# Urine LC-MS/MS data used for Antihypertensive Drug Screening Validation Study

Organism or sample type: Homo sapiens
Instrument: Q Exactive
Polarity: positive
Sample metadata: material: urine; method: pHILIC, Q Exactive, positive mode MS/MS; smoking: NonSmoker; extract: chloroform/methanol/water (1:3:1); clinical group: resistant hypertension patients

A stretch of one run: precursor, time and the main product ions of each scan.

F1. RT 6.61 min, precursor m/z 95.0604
53.0393:16 53.9977:999 54.0343:777 55.0419:17 68.0497:35 95.0600:350

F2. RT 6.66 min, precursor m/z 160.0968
57.0337:63 68.0492:46 69.0337:261 70.0651:326 86.0599:267 96.0803:86 98.0603:998 98.0962:407 100.0757:284 112.0747:38 114.0912:30 124.0763:138 142.0866:999 160.0969:657

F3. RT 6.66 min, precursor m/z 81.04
53.9977:334 54.0343:999

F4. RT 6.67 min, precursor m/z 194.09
59.0494:16 67.0414:24 78.0338:25 80.0495:33 91.0544:27 96.0445:47 108.0443:18 110.0599:127 122.0230:25 126.0556:160 130.0865:31 136.0394:61 153.0651:999 154.0505:27

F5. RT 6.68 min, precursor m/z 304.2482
53.0023:42 55.0544:135 57.0701:10 69.0701:796 71.0492:14 83.0859:21 85.0286:10 95.9738:12 100.9549:10 111.1165:999 130.0643:16 199.1686:138

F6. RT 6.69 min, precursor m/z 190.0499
63.0123:10 66.0340:12 67.0544:12 85.0651:12 89.0388:185 90.0556:12 107.0604:13 116.0497:264 128.9099:11 134.0611:22 149.0247:14 162.0548:999 172.0965:58 190.0509:447

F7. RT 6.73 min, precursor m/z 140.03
78.0338:320 94.0286:165 95.0601:230 98.9840:186 140.0335:999

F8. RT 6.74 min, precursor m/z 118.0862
58.0656:999 59.0494:17 59.0731:95 61.9545:12 72.0445:97 76.0754:512 92.1126:13 100.0756:592 101.0598:38 101.0781:14 118.0859:541

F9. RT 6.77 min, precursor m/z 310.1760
56.0500:51 83.0601:75 84.0446:680 85.0288:62 91.0544:423 101.0714:28 129.0655:121 130.0502:999 136.0754:124 147.0768:110 219.1122:22 247.1083:50 248.0904:71 265.1160:133

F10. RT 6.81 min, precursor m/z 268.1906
70.0650:34 84.0437:38 98.9841:999 116.9946:39 120.0815:43 122.0972:39 130.0658:62 135.0991:127 155.1627:37 168.2004:35 181.0457:37 206.9673:36 234.1049:39 264.0796:34

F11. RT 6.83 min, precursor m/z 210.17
59.0494:999 62.9464:27 101.0319:27 107.8538:29 113.0602:39 117.0904:224 135.0440:66 150.0549:59 150.0672:238 163.0557:29 167.1788:28 168.0763:332 169.0581:38 193.1426:51

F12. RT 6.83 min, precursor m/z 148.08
61.0284:46 64.9275:999 70.0288:32 71.0129:29 88.0393:55 89.0420:32 103.0387:42 103.0585:44 104.0490:44 105.0570:59 120.0815:39 123.9649:434 124.9674:320 133.0524:775

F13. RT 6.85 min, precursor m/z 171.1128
55.0547:138 56.0498:64 57.0574:117 58.0655:37 72.0446:409 84.0444:514 84.0810:122 89.0704:217 108.0805:54 112.0758:139 125.1077:999 130.0501:256 130.0868:39 171.1132:795

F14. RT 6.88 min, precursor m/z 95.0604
53.9978:999 54.0343:839 67.0294:24 68.0497:17 78.0495:16 95.0601:236

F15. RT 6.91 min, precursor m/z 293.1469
94.1221:44 115.8923:52 122.0269:46 130.0658:59 169.0582:114 181.1775:52 184.1204:59 206.1199:47 233.1667:49 276.1215:105 293.1459:999

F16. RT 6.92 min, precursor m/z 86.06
56.0498:21 71.0730:140 86.0597:999

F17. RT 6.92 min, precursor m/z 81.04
53.9978:438 54.0343:999

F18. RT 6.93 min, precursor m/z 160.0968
56.0498:30 57.0337:46 68.0491:54 69.0337:307 70.0651:360 86.0599:338 96.0808:90 98.0603:986 98.0962:280 100.0755:262 112.0758:25 124.0751:124 142.0866:999 160.0968:634

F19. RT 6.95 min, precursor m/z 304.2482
53.0023:49 55.0545:126 57.0701:12 67.0545:15 69.0701:714 83.0859:17 84.0445:16 85.0286:35 111.1166:999 130.0503:34 130.0658:11 199.1692:122 231.0870:12

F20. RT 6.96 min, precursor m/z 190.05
66.0340:16 89.0391:168 98.0602:14 107.0605:18 108.0635:27 110.0598:13 116.0498:210 134.0597:25 148.0751:13 149.0231:16 162.0551:999 190.0512:423

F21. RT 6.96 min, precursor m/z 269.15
55.0543:154 56.0498:63 67.0545:325 81.0697:191 84.0444:999 93.0701:61 95.0856:671 101.0714:53 123.0808:279 129.0656:182 130.0501:759 140.1075:53 147.0770:317 269.1498:59

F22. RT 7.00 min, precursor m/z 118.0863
53.0027:15 53.0389:23 58.0656:999 59.0494:13 59.0731:78 72.0445:86 76.0760:611 93.1127:12 94.8802:14 95.0496:14 100.0755:602 101.0598:50 118.0859:401

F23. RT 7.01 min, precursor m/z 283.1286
56.0498:69 83.0607:75 84.0444:509 84.0810:72 91.0544:71 94.0416:78 100.0755:58 109.0644:999 110.0717:170 129.0657:82 130.0501:418 137.0592:413 154.0862:110 170.0928:63

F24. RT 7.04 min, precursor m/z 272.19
55.0183:38 55.0547:32 57.0337:36 58.0655:10 60.0811:49 73.0283:24 83.0853:44 84.0810:18 85.0286:999 111.0799:60 129.0902:20 144.1013:15 213.1131:190 272.1862:333

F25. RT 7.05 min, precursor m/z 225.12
53.0389:14 61.0110:30 67.0546:22 71.0493:41 79.0539:16 95.0487:13 103.0537:36 106.0652:408 113.0602:29 120.0803:71 130.0655:39 148.0751:999 190.0859:101 208.0959:124

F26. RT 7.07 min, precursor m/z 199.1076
61.0287:88 66.0342:166 100.0757:965 108.0679:145 109.0765:244 121.0762:593 125.0708:167 133.0759:263 135.0918:485 145.0763:98 151.0871:87 163.0874:536 181.0965:434 199.1074:999

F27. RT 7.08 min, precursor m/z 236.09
55.0544:17 62.9295:223 64.9275:252 130.0503:22 131.0517:20 171.8696:52 177.0578:20 189.8800:999 194.8853:13 199.8775:21 212.8981:469

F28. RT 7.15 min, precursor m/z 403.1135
103.0536:53 117.0570:22 127.0546:17 128.0493:22 145.0642:17 146.0586:19 153.0571:26 154.0649:421 155.0601:28 179.0615:31 180.0676:16 181.0755:351 199.0860:810 227.0813:999

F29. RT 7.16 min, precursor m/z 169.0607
54.0343:70 55.0179:16 56.0498:15 68.0499:35 81.0449:38 84.0445:19 95.0602:155 96.0446:32 96.0686:77 97.0758:151 100.0755:19 123.0549:999 125.0707:145 169.0600:160

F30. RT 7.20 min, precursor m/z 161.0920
55.0547:20 56.0499:132 72.0811:104 84.0445:999 101.0714:31 101.0791:13 116.0711:64 144.0651:436 161.0929:32

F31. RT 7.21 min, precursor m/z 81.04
53.9978:316 54.0343:999 59.9271:19

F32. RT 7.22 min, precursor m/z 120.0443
65.0388:683 92.0498:999 110.0598:22 120.0441:842

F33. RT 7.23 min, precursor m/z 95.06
53.9979:999 54.0344:693 67.0295:16 68.0500:108 95.0603:613

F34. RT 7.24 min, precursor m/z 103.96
58.0651:78 62.0603:999 86.0599:486 87.0442:51

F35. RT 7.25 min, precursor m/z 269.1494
58.0656:67 72.0445:82 79.0539:21 81.0448:62 82.0653:21 84.0811:83 100.0756:999 122.0717:57 134.0611:48 164.1076:58 169.1332:454 182.0482:47 252.1237:22 269.1496:367

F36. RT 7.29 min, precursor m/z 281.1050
60.0811:631 85.0286:31 115.0542:68 117.0571:871 141.0576:77 142.0657:31 143.0731:194 148.1126:85 152.0266:244 176.0255:24 177.0355:36 180.0216:999 222.0324:770 281.1058:127

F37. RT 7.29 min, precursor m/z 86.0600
53.0027:38 54.0342:8 58.0290:7 68.0497:91 69.0336:50 69.0575:156 86.0604:999

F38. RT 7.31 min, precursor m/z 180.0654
51.0231:36 53.0390:219 56.9652:119 71.0606:18 77.0385:21 81.0336:44 95.0486:66 105.0335:999 110.0345:57 124.0513:20 152.0695:19 153.0417:17 162.0551:20 180.0654:60

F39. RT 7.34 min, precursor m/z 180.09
53.0391:197 55.0295:25 56.9652:152 71.0605:40 81.0336:41 95.0495:47 105.0334:999 110.0344:147 124.0500:69 128.0452:21 152.0712:21 153.0413:75 162.0551:24 180.0883:856

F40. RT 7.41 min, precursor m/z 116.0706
55.0180:357 55.0543:103 56.0498:29 57.0336:42 59.9539:21 70.0650:318 71.0492:110 71.9448:17 98.0602:403 105.0171:16 105.1346:20 116.0710:999

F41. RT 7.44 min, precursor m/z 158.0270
70.0650:31 70.9948:41 72.0027:9 80.0491:9 85.0110:31 86.0180:6 98.0603:54 112.0219:243 112.0758:21 113.0295:593 117.0738:15 140.0162:48 140.0697:21 158.0267:999

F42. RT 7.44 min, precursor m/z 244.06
55.0547:65 57.0337:31 60.0809:29 83.0492:74 85.0286:999 101.0599:28 106.0651:114 107.0729:91 122.0599:82 139.0626:125 163.0637:28 168.0658:91 181.0732:236 185.0812:232

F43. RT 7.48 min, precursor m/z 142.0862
56.0494:41 68.0493:811 70.0650:29 81.0572:12 82.0646:15 86.0597:13 96.0811:656 100.0755:32 114.0554:39 114.0912:13 142.0866:999

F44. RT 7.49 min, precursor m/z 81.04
50.9845:19 53.9978:314 54.0343:999

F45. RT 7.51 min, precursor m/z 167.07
57.0337:50 57.0700:63 67.0544:146 69.0449:12 80.0498:11 81.0447:18 85.0650:999 103.0754:35 107.0604:14 121.0761:36 124.0501:47 131.0519:14 149.0617:67 167.0723:81

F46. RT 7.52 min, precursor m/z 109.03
62.9901:999 65.0054:585 91.0214:38 109.0321:360

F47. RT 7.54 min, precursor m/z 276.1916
56.0498:37 60.0810:16 69.0700:16 84.0811:999 85.0287:216 126.0918:715 129.1017:11 143.1187:36 145.0494:16 185.1293:20 189.1231:62 213.1223:129 231.1334:210

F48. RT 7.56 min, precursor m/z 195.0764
65.0388:155 70.0650:15 92.0498:320 110.0598:10 120.0441:999 125.0706:10 195.0767:24

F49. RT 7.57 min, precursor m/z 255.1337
56.0498:179 81.0337:63 81.0696:132 84.0444:543 84.0810:912 96.0443:75 101.0704:166 109.0645:148 130.0503:141 150.0913:810 167.1194:67 174.0554:59 213.1244:393 255.1342:999

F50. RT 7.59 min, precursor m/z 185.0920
84.0810:164 93.0444:323 95.0603:260 107.0605:338 108.0687:645 111.0553:342 119.0609:187 121.0760:999 123.0548:156 137.0714:958 142.0609:177 149.0713:814 167.0826:795 185.0930:648

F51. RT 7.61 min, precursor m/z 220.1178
55.0547:152 56.0500:186 62.9295:183 67.0544:161 70.0289:196 84.0447:239 88.0394:411 90.0549:999 116.0343:199 130.0503:402 184.0966:318 187.8832:398 202.1069:477 220.1184:674

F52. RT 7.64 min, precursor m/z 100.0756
55.0544:103 56.0499:92 57.0337:6 58.0290:20 58.0651:7 67.0419:12 67.0544:11 68.0497:38 72.0445:10 82.0653:104 83.0492:9 83.0731:80 83.0852:66 100.0755:999

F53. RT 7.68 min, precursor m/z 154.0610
52.0185:19 67.0294:10 68.0130:433 69.0450:108 80.0491:16 94.0399:10 95.0240:586 110.0598:14 110.0707:31 112.0510:999 126.0551:74 136.0498:294 136.0755:13 154.0614:784

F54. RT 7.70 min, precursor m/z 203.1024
57.0337:304 84.0447:156 88.0393:128 98.0602:142 101.0714:50 114.0553:51 115.0871:131 117.0545:999 129.0655:101 130.0504:165 143.0813:122 144.0650:208 147.0769:100 161.0925:209

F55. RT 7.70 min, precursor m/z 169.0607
54.0340:68 56.0498:21 68.0493:45 70.0650:13 81.0449:66 83.0600:12 84.0447:43 95.0602:208 96.0444:38 96.0686:159 97.0758:285 123.0549:999 125.0707:247 169.0602:215

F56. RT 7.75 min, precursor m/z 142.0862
56.0500:57 68.0498:773 70.0650:13 81.0572:29 82.0653:17 86.0597:13 96.0810:640 100.0755:9 114.0554:46 114.0912:8 142.0866:999

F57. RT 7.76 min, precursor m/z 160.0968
55.0544:61 56.0499:85 68.0499:134 70.0651:79 82.0653:28 83.0492:11 86.0597:30 96.0811:163 100.0756:999 101.0598:14 114.0914:52 114.1270:25 142.0866:533 160.0967:105

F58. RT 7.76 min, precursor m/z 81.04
53.9978:516 54.0344:999 63.8832:19

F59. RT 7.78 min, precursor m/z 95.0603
53.9978:999 54.0343:711 68.0496:139 75.9201:16 95.0601:923

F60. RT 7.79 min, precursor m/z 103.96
57.0337:112 58.0651:313 61.0397:70 86.0597:999

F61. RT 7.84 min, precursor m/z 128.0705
55.0543:87 57.0452:326 58.0652:478 72.0445:272 82.0653:999 83.0492:51 86.0597:699 86.0960:59 100.0755:214 110.0598:53 111.0441:316 128.0700:830

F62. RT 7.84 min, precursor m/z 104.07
57.0337:85 58.0655:223 67.9672:53 86.0597:999 104.0702:247

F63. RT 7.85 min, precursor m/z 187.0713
56.0498:46 68.0497:63 81.0449:72 84.0444:68 86.0599:159 95.0602:466 96.0685:485 97.0758:431 123.0549:310 125.0706:420 141.0656:999 142.0866:56 169.0602:481 187.0723:704

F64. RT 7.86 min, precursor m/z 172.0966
60.0448:677 62.9294:214 67.0544:419 74.0239:999 84.0809:765 95.0494:196 107.9504:224 113.0600:270 126.0745:266 126.0915:520 126.1105:313 130.0867:549 154.0865:264 172.0965:900

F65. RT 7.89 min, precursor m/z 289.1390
53.0389:47 55.0179:33 57.0337:33 69.0335:19 73.0283:20 80.0492:83 82.0653:102 85.0279:34 96.0443:18 100.0394:18 108.0443:232 125.0706:999 126.0555:18 257.1134:115

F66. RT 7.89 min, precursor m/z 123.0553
54.0343:242 55.0183:44 62.0875:21 68.0497:102 80.0492:28 95.0602:347 96.0444:60 111.9780:23 123.0548:999

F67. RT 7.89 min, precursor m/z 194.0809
56.0498:32 71.0725:28 72.0807:87 79.0539:29 83.0603:53 91.0544:42 106.0653:999 123.0109:15 124.0871:138 148.0754:257 150.1021:17 153.0662:52 166.0975:55 194.0830:361

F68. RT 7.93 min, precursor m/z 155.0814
54.0342:22 68.0499:82 95.0602:999 109.0764:132 114.0912:11 127.0588:13 137.0715:581 155.0819:190

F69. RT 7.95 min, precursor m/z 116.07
55.0181:228 55.0545:171 56.0498:31 57.0337:28 58.0651:45 68.0497:75 69.0335:115 70.0651:485 72.0445:135 72.0811:39 74.0602:30 98.0602:999 98.0961:82 116.0701:849

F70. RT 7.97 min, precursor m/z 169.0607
54.0344:102 56.0498:35 68.0498:64 70.0650:17 81.0449:87 84.0446:76 95.0602:262 96.0443:33 96.0685:228 97.0758:423 123.0549:999 125.0707:444 152.0339:37 169.0601:303

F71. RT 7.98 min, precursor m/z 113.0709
68.0498:164 70.0650:52 82.0526:23 95.0602:999 96.0577:11 96.0637:83 96.0809:37 113.0705:317

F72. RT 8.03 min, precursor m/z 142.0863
55.0543:15 56.0499:96 68.0498:687 70.0399:40 71.0856:12 80.0491:14 82.0654:80 83.0729:19 96.0810:573 100.0756:583 114.0553:22 114.0911:40 124.0749:35 142.0865:999

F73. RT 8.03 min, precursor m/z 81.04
53.9978:335 54.0343:999 54.9715:21

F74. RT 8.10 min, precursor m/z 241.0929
53.0023:30 55.0292:64 57.0338:79 67.0181:213 82.0399:15 97.0283:58 110.0346:336 112.0511:18 127.0615:125 128.0452:999 136.0515:44 152.0446:26 170.0571:14 224.0675:35

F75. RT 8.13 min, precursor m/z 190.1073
55.0543:145 58.0653:361 72.0807:196 84.0810:186 86.0597:132 87.0440:320 98.0603:197 100.0756:328 116.0710:216 126.0917:442 144.1391:140 154.0867:999 172.0965:707 190.1070:227

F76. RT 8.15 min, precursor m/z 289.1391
53.0391:56 55.0180:33 57.0337:31 69.0335:21 73.0285:37 80.0493:107 82.0654:120 85.0286:31 96.0444:36 100.0394:33 108.0443:245 125.0706:999 133.0495:18 257.1129:64

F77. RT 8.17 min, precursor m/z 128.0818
57.0449:330 82.0654:149 86.0598:289 128.0824:999

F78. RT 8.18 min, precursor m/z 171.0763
56.0498:33 68.0497:30 70.0650:24 81.0449:153 84.0803:13 95.0602:187 96.0686:766 97.0759:345 125.0707:999 125.1077:147 153.0651:11 171.0754:768

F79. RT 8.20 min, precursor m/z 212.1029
68.0498:160 83.0602:111 95.0602:337 96.0685:474 107.0604:52 109.0764:999 123.0108:60 124.0867:272 126.1024:65 153.0650:139 166.0971:78 168.1131:103 170.0927:178 212.1034:979

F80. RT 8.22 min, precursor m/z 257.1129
53.0391:136 80.0493:245 82.0654:203 85.0290:55 107.0489:113 108.0444:662 109.0515:54 125.0707:796 131.0492:247 149.0229:76 195.0636:115 212.0957:74 240.0877:295 257.1136:999

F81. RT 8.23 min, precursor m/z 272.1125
65.0387:86 69.0335:87 70.0649:31 84.0444:26 85.0286:273 92.0497:152 97.0285:76 110.0598:999 116.0699:26 134.0596:82 145.0494:33 197.0923:62 227.1042:67 248.9864:24

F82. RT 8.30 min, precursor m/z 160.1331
55.0543:27 56.0498:30 57.0333:6 58.0653:344 59.0495:56 59.0733:131 60.0812:401 72.0805:7 98.0602:6 100.0756:326 101.0598:5 108.1029:5 142.0866:9 160.1334:999

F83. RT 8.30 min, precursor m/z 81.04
50.0494:22 52.9215:21 53.9978:309 54.0343:999 62.9777:24

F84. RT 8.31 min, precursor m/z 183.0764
81.0447:80 82.0653:169 92.0497:54 98.9841:283 108.0674:244 109.0762:253 110.0598:189 121.0761:72 137.0712:999 138.0663:51 139.0875:64 155.0821:123 165.0668:117 183.0768:880

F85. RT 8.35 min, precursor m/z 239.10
64.9274:215 124.0763:52 151.0836:177 165.1372:62 173.8703:46 191.8780:345 193.1326:302 214.8949:77 215.8964:92 239.0987:999

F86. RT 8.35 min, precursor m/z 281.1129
53.0389:66 56.0499:86 67.0544:21 79.0545:86 83.0601:119 84.0444:999 84.0803:62 107.0488:696 110.0597:55 129.0653:126 130.0501:930 131.0490:48 147.0765:115 152.0709:106

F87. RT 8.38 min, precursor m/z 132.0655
55.0179:170 70.0649:198 72.0446:999 72.0810:66 86.0597:57 88.0753:277 90.0548:407 105.0937:41 114.0551:598 114.0911:282

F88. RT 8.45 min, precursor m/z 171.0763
54.0342:24 56.0498:13 68.0496:41 81.0448:91 95.0602:315 96.0685:816 97.0758:224 125.0707:691 125.1067:46 171.0754:999

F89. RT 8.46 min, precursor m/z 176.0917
56.0498:58 70.0650:746 71.0492:999 74.0600:124 88.0753:342 98.0600:97 99.0437:54 112.1118:60 116.0705:85 117.0546:58 130.0866:766 130.1219:734 134.0815:251 176.0918:119

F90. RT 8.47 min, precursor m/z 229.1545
55.0179:8 58.0652:94 59.0731:20 60.0812:66 68.0497:27 70.0651:630 96.0811:68 98.0602:7 114.0555:41 114.0912:23 116.0699:9 124.0750:24 142.0866:303 229.1534:999

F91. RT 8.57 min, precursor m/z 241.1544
58.0653:315 70.0651:68 71.0492:6 72.0805:6 81.0336:6 84.0805:145 98.0961:15 100.1125:6 128.1069:41 144.1013:8 168.1011:6 196.0964:48 241.1533:999
